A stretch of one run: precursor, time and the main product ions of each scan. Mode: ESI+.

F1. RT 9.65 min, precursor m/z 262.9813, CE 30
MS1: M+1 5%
• (104.9927 999)

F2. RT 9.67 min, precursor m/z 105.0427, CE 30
• (58.0658 84)
• (59.0692 163)
• (60.0815 738)
• (61.0848 999)

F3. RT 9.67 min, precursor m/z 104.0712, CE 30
• (58.0658 187)
• (60.0815 999)

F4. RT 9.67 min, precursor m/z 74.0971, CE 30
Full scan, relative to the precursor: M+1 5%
• (56.0502 75)
• (57.0342 34)
• (57.0454 7)
• (58.0659 92)
• (59.0737 97)
• (70.0658 5)
• (74.0971 999)

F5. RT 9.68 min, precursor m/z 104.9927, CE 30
• (58.0659 165)
• (59.0692 277)
• (60.0815 779)
• (61.0786 126)
• (61.0849 999)

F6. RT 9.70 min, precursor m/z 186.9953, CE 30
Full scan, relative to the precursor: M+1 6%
• (104.9928 999)

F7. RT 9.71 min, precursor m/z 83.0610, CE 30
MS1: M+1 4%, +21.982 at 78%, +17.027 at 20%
• (56.0502 44)
• (83.0610 999)

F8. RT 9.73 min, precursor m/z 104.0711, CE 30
• (58.0659 999)
• (60.0815 919)
• (104.0711 145)

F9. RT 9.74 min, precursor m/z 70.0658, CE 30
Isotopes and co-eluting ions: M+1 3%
• (68.0502 20)
• (70.0659 999)

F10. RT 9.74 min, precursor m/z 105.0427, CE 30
• (58.0659 387)
• (59.0629 136)
• (59.0692 999)
• (60.0815 640)
• (61.0849 886)

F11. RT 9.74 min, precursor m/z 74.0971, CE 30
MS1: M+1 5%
• (56.0502 80)
• (57.0343 41)
• (57.0455 10)
• (58.0659 89)
• (59.0737 83)
• (74.0972 999)

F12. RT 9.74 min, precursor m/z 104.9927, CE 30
• (58.0659 386)
• (59.0692 999)
• (60.0815 619)
• (61.0849 987)

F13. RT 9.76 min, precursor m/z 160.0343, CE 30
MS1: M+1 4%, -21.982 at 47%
• (60.0815 5)
• (72.0815 29)
• (101.0602 11)
• (116.0474 119)
• (160.0346 999)

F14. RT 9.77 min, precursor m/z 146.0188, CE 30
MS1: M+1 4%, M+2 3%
• (72.0812 608)
• (114.0917 999)

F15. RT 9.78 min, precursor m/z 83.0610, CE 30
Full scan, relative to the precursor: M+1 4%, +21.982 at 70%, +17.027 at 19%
• (56.0502 46)
• (83.0610 999)

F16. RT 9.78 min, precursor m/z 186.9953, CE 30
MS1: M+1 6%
• (104.9928 999)

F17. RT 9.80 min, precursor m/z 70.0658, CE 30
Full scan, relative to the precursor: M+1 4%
• (68.0502 18)
• (70.0659 999)

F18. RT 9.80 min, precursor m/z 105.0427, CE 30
• (58.0659 158)
• (59.0628 47)
• (59.0692 271)
• (60.0815 634)
• (61.0849 999)

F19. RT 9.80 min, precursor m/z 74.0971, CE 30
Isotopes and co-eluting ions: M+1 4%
• (56.0502 91)
• (57.0342 41)
• (57.0455 9)
• (58.0659 75)
• (59.0737 72)
• (74.0972 999)

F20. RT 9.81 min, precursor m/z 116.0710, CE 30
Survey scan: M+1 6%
• (70.0659 999)
• (116.0710 238)

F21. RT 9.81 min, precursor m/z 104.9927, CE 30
• (58.0658 127)
• (59.0692 242)
• (60.0815 665)
• (61.0113 60)
• (61.0849 999)

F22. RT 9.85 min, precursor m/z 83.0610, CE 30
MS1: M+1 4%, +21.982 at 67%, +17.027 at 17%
• (56.0502 52)
• (83.0610 999)

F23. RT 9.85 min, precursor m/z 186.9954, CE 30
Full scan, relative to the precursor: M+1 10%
• (104.9928 999)

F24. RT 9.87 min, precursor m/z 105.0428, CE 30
• (58.0658 103)
• (59.0692 196)
• (60.0815 699)
• (61.0114 176)
• (61.0785 127)
• (61.0849 999)
• (70.0658 99)
• (87.0268 51)
• (88.0762 122)

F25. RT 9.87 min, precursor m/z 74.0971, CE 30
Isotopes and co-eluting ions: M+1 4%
• (56.0502 78)
• (57.0342 39)
• (57.0454 13)
• (58.0658 62)
• (59.0737 60)
• (74.0971 999)

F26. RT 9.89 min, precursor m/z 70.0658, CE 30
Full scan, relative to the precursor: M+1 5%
• (53.0393 6)
• (55.0424 34)
• (68.0502 53)
• (70.0659 999)

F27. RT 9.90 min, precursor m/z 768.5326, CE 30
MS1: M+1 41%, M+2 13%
• (70.0658 50)
• (88.0762 122)
• (106.0867 999)

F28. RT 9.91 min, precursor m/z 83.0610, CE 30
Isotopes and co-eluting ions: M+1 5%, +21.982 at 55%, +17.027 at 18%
• (56.0502 47)
• (83.0610 999)

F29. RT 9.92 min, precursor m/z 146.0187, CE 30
• (53.9331 421)
• (59.0725 400)
• (61.9745 355)
• (100.0761 999)

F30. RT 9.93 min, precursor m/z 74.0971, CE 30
• (56.0502 75)
• (57.0342 38)
• (57.0455 10)
• (58.0659 45)
• (59.0737 51)
• (74.0971 999)

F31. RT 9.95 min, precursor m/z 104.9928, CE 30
• (58.0659 110)
• (58.9958 44)
• (59.0692 140)
• (60.0815 701)
• (61.0114 184)
• (61.0849 999)
• (70.0658 341)
• (88.0763 296)

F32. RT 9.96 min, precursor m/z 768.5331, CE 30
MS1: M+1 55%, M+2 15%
• (70.0658 48)
• (88.0763 114)
• (106.0868 999)

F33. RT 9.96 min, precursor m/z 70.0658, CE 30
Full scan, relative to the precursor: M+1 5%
• (53.0393 5)
• (55.0424 40)
• (68.0502 57)
• (70.0659 999)

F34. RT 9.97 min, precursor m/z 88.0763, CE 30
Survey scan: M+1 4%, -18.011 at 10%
• (70.0658 999)
• (88.0763 695)

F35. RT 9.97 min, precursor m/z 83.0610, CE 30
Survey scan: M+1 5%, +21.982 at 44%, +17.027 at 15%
• (56.0502 46)
• (83.0610 999)

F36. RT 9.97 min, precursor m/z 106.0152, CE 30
• (70.0658 881)
• (88.0763 999)

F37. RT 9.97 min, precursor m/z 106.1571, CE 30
• (70.0658 911)
• (88.0763 999)

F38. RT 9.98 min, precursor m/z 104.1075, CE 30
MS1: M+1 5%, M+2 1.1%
• (58.0659 43)
• (60.0815 313)
• (104.1075 999)

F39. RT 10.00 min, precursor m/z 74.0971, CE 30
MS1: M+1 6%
• (56.0502 96)
• (57.0342 45)
• (57.0455 10)
• (58.0659 50)
• (59.0737 54)
• (70.0658 5)
• (74.0972 999)

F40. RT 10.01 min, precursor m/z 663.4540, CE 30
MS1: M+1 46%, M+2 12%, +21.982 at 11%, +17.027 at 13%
• (383.1406 80)
• (439.2034 426)
• (495.2661 999)
• (551.3287 139)

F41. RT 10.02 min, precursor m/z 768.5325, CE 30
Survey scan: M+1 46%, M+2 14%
• (70.0658 47)
• (88.0763 113)
• (106.0868 999)

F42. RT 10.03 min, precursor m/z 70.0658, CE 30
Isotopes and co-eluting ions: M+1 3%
• (53.0394 5)
• (55.0424 45)
• (68.0502 63)
• (70.0659 999)

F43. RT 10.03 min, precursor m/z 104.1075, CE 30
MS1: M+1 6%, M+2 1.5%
• (58.0659 44)
• (60.0815 317)
• (104.1075 999)

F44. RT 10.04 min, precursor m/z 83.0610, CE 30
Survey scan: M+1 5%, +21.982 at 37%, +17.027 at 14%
• (56.0502 48)
• (83.0611 999)

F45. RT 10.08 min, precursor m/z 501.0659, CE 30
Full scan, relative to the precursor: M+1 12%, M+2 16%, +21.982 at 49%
• (126.0222 999)
• (251.0367 191)

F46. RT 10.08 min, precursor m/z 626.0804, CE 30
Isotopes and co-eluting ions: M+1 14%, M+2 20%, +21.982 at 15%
• (126.0222 872)
• (251.0367 999)

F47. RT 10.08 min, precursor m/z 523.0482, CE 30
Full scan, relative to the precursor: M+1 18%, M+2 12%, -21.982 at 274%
• (148.0041 999)
• (273.0187 69)

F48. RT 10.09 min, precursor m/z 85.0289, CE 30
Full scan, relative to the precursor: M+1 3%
• (56.0502 8)
• (57.0342 118)
• (68.0502 6)
• (85.0290 999)

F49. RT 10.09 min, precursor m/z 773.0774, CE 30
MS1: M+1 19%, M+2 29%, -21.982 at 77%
• (148.0040 513)
• (273.0187 999)
• (398.0335 334)

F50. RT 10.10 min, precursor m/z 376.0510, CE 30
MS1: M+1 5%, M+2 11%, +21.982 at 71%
• (126.0223 999)

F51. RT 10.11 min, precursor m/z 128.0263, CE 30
• (108.0118 46)
• (110.0076 999)
• (128.0260 244)

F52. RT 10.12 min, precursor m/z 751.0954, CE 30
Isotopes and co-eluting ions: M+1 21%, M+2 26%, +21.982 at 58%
• (126.0222 401)
• (251.0369 999)

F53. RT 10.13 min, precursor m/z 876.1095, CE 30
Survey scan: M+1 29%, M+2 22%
• (126.0221 219)
• (251.0367 999)
• (376.0512 135)

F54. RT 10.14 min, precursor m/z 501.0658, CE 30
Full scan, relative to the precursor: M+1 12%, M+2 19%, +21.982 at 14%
• (126.0222 999)
• (251.0367 189)

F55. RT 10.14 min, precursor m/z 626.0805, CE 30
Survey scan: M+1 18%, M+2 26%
• (126.0222 926)
• (251.0367 999)

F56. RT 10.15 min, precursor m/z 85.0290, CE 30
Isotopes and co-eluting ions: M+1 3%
• (57.0342 128)
• (85.0290 999)

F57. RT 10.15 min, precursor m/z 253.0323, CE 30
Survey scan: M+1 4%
• (108.0118 43)
• (126.0222 999)
• (128.0180 860)
• (128.0259 119)

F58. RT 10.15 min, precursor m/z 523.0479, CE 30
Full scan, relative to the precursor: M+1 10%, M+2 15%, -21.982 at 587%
• (148.0040 999)
• (273.0187 67)

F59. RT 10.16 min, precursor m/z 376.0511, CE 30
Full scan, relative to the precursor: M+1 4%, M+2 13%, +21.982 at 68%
• (126.0222 999)

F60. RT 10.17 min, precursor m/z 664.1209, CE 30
• (126.0222 76)
• (288.0745 107)
• (289.0779 116)
• (383.1408 57)
• (384.1440 57)
• (439.2030 225)
• (440.2066 400)
• (495.2658 422)
• (496.2693 999)
• (552.3320 160)

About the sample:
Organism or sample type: Mus musculus
Instrument: Thermo Q Exactive HF-X Orbitrap
Study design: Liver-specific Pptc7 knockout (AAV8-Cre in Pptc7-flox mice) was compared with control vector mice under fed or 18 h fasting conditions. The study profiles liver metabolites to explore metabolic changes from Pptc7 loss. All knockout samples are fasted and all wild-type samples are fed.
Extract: acetonitrile/methanol/water 4/4/2
Material: Liver
Treatment: fed (control)
Method: HILIC positive mode
Genotype: wild type
Project: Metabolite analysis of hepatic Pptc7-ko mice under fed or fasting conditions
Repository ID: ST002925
